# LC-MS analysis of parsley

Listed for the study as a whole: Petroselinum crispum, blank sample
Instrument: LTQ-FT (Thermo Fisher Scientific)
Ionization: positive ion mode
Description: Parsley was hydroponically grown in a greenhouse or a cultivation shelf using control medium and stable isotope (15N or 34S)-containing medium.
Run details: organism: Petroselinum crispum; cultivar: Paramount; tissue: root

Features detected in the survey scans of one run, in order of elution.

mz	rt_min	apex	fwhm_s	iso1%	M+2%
519.2133	85.94	6.7e4	36	-	-
1124.1198	85.94	5.7e4	44	-	-
639.1673	85.94	5.5e4	24	-	-
173.0232	85.94	5.0e4	31	-	-
748.6446	85.94	4.6e4	36	-	-
332.1488	85.94	4.1e4	27	-	-
258.0393	86.02	1.6e5	27	-	-
232.0363	86.02	1.5e5	27	-	-
498.6302	86.02	8.0e4	27	-	-
318.1329	86.02	6.7e4	31	-	-
843.0968	86.02	6.6e4	20	-	-
612.1891	86.02	6.3e4	20	-	-
623.1880	86.02	4.6e4	24	-	-
217.0128	86.02	3.8e4	32	-	-
671.9640	86.02	3.2e4	31	-	-
563.2280	86.08	5.3e4	17	-	-
481.1349	86.08	3.9e4	27	-	-
628.3782	86.08	1.5e4	23	-	-
419.2040	86.22	2.4e4	19	-	-
619.4469	86.30	2.8e4	20	-	-
271.0595	86.37	2.2e4	20	-	-
433.2217	86.70	2.5e4	18	-	-
560.6612	86.76	1.5e5	25	-	-
587.4237	86.76	1.2e5	25	-	-
568.1447	86.83	8.5e4	21	-	-
695.2041	86.91	1.6e5	21	73	-
516.9730	86.91	1.6e5	39	-	-
518.8389	86.91	1.4e5	30	-	-
691.4854	86.98	1.7e5	26	-	-
677.0209	86.98	1.6e5	30	-	-
847.0808	86.98	1.5e5	36	-	-
839.1701	86.98	1.2e5	17	-	-
1127.6416	86.98	1.1e5	39	-	-
727.3756	86.98	7.6e4	22	-	-
967.4131	87.05	1.7e5	35	-	-
809.5594	87.05	1.7e5	22	-	-
747.0857	87.05	1.6e5	30	-	-
563.8326	87.05	1.5e5	31	-	-
471.2706	87.05	1.5e5	26	-	-
629.3969	87.05	1.3e5	26	-	-
387.2310	87.05	1.2e5	26	-	-
518.4617	87.05	1.0e5	39	-	-
797.6192	87.12	1.7e5	35	-	-
761.5518	87.12	1.5e5	38	-	-
699.5173	87.12	1.2e5	22	-	-
864.5480	87.12	1.2e5	22	-	-
259.1690	87.20	1.5e5	18	-	-
410.2543	87.27	9.8e4	18	-	-
424.2704	87.27	9.1e4	18	-	-
675.3890	87.34	1.6e5	18	-	-
657.3780	87.34	1.0e5	14	-	-
695.3150	87.34	6.6e4	14	-	-
397.2011	87.34	5.0e4	18	-	-
373.2003	87.43	1.3e5	23	-	-
489.1868	87.43	1.3e5	32	-	-
415.2117	87.43	1.2e5	23	24	-
355.1898	87.43	1.1e5	23	-	-
330.2058	87.57	2.8e4	19	-	-
522.2812	87.65	3.5e4	47	-	-
460.2330	87.74	6.3e4	26	-	-
478.2427	87.74	3.6e4	19	-	-
357.2416	87.74	2.8e4	28	-	-
998.4483	87.80	4.2e4	21	-	-
575.5069	87.80	2.8e4	26	-	-
518.8399	87.80	1.8e4	22	-	-
859.3852	87.87	1.5e5	31	57	18
473.2522	87.87	1.2e5	23	-	-
875.3606	87.87	1.2e5	37	49	-
489.2589	87.87	8.5e4	28	-	-
655.2644	87.87	7.4e4	23	76	-
856.8801	87.87	6.5e4	23	-	-
458.1649	87.87	4.6e4	42	-	-
865.8673	87.87	3.8e4	20	-	-
684.3934	87.87	2.0e4	33	-	-
272.0763	87.93	1.2e5	28	-	-
503.2749	87.93	1.0e5	28	27	-
856.4603	87.93	6.4e4	16	-	-
819.3943	87.93	5.8e4	20	-	-
864.3642	87.93	5.5e4	23	-	-
450.2476	87.93	5.1e4	20	-	-
464.2637	87.93	4.2e4	28	-	-
856.3259	87.93	3.4e4	16	-	-
651.4735	87.93	3.3e4	19	-	-
560.3238	87.93	2.8e4	42	-	-
183.0861	87.93	2.7e4	179	-	-
458.6924	87.93	2.2e4	23	-	-
846.0648	87.93	2.1e4	19	-	-
447.1629	87.93	2.0e4	22	-	-
245.1173	87.93	1.8e4	19	-	-
313.1791	87.93	1.7e4	26	-	-
647.2788	88.00	8.0e4	31	90	-
1127.6330	88.00	2.1e4	43	-	-
457.1617	88.06	1.7e5	42	-	-
619.4445	88.06	4.3e4	42	-	-
619.4479	88.11	4.9e4	37	-	-
842.4400	88.11	4.1e4	21	52	-
987.4408	88.18	1.0e5	29	57	-
562.0750	88.18	1.9e4	37	-	-
552.2589	88.35	1.8e4	40	-	-
423.2493	88.42	3.4e4	24	-	-
639.5530	88.42	1.9e4	35	-	-
772.4218	88.42	1.8e4	26	-	-
327.0776	88.42	1.6e4	22	-	-
437.2284	88.51	5.1e4	20	-	-
389.2430	88.51	3.7e4	20	-	-
480.1814	88.51	1.9e4	23	-	-
704.5197	88.51	1.3e4	63	-	-
1120.6100	88.59	1.9e4	56	-	-
446.1804	88.64	2.0e4	35	-	-
473.2529	88.68	1.7e5	26	27	-
967.4204	88.68	2.0e4	46	-	-
688.4950	88.68	1.9e4	69	-	-
489.3717	88.73	2.2e4	13	-	-
653.5318	88.73	1.5e4	102	-	-
277.1432	88.78	8.0e4	27	-	-
619.4062	88.85	3.4e4	15	-	-
449.2693	88.85	1.6e4	34	-	-
936.5743	88.93	2.7e4	31	-	-
345.2531	88.93	1.9e4	28	-	-
587.4203	89.03	5.8e4	21	-	-
840.4256	89.03	5.3e4	21	-	-
605.4310	89.03	5.0e4	21	-	-
506.3234	89.12	1.0e5	26	25	-
437.2286	89.20	3.3e4	26	-	-
423.2517	89.20	2.4e4	21	-	-
647.4017	89.20	1.7e4	21	-	-
610.5671	89.20	1.4e4	75	-	-
344.2217	89.29	1.2e5	26	23	-
518.4636	89.29	1.8e4	69	-	-
677.0214	89.29	1.6e4	21	-	-
808.6236	89.47	1.3e5	47	51	20
458.3832	89.47	4.7e4	32	-	-
518.3211	89.47	4.6e4	32	31	-
574.3175	89.47	3.5e4	42	35	-
534.2943	89.47	3.4e4	38	-	-
811.4229	89.47	2.6e4	43	-	-
324.2069	89.56	3.2e4	398	-	-
848.5183	89.56	2.7e4	48	-	-
562.0737	89.56	2.3e4	113	-	-
675.7566	89.56	2.1e4	52	-	-
613.6903	89.56	1.6e4	63	-	-
518.0932	89.56	1.4e4	113	-	-
610.1786	89.83	1.9e4	63	-	-
612.6444	89.83	1.8e4	63	-	-
401.1954	89.90	1.7e5	25	23	-
394.1996	89.90	4.7e4	20	-	-
410.1724	89.90	3.5e4	25	-	-
419.2057	89.90	2.9e4	20	-	-
804.4872	89.90	2.5e4	20	-	-
446.1802	89.98	1.6e4	76	-	-
1017.6867	90.07	6.3e4	39	38	-
1043.7013	90.25	9.1e4	25	64	-
235.1690	90.25	4.8e4	34	-	-
302.2112	90.33	6.0e4	29	-	-
373.1771	90.33	4.3e4	25	-	-
184.0733	90.33	2.6e4	49	-	-
398.2303	90.33	2.6e4	19	-	-
675.7490	90.33	2.4e4	45	-	-
653.5368	90.33	1.6e4	45	-	-
474.3782	90.41	6.6e4	40	34	-
962.2435	90.41	4.2e4	130	-	-
821.4184	90.41	4.1e4	18	-	-
750.2058	90.41	3.7e4	56	-	-
560.3226	90.41	3.5e4	45	-	-
1122.3580	90.41	2.5e4	45	-	-
522.2898	90.41	2.5e4	45	-	-
614.7395	90.41	2.4e4	75	-	-
688.5077	90.41	2.1e4	24	-	-
473.2527	90.48	9.3e4	45	-	-
600.3313	90.48	7.7e4	29	-	-
614.3229	90.48	6.0e4	35	-	-
165.0545	90.48	5.5e4	24	-	-
964.8251	90.48	4.8e4	164	-	-
517.7179	90.48	4.7e4	108	-	-
843.0969	90.48	4.0e4	80	-	-
435.2507	90.48	3.8e4	35	-	-
959.6849	90.48	3.0e4	115	-	-
1120.6221	90.48	2.9e4	170	-	-
1124.1239	90.48	2.4e4	56	-	-
640.5621	90.48	2.2e4	29	-	-
518.3368	90.48	1.4e4	29	-	-
163.0754	90.56	3.5e4	29	-	-
563.8326	90.56	2.8e4	111	-	-
677.0224	90.56	2.3e4	71	-	-
846.0639	90.56	2.1e4	29	-	-
520.7126	90.56	2.1e4	66	-	-
520.4658	90.56	2.0e4	45	-	-
613.6906	90.56	1.8e4	40	-	-
687.4944	90.64	4.0e4	567	-	-
1127.6362	90.64	3.0e4	127	-	-
704.5316	90.64	1.6e4	60	-	-
552.2545	90.74	1.8e4	242	-	-
523.2988	90.91	6.5e4	21	36	-
545.2827	90.91	3.2e4	21	-	-
282.2790	91.00	9.2e4	30	-	-
284.2008	91.00	5.0e4	42	-	-
302.2109	91.00	4.8e4	25	-	-
614.4955	91.00	3.2e4	25	-	-
300.2900	91.00	1.8e4	30	-	-
454.2940	91.09	2.6e4	30	-	-
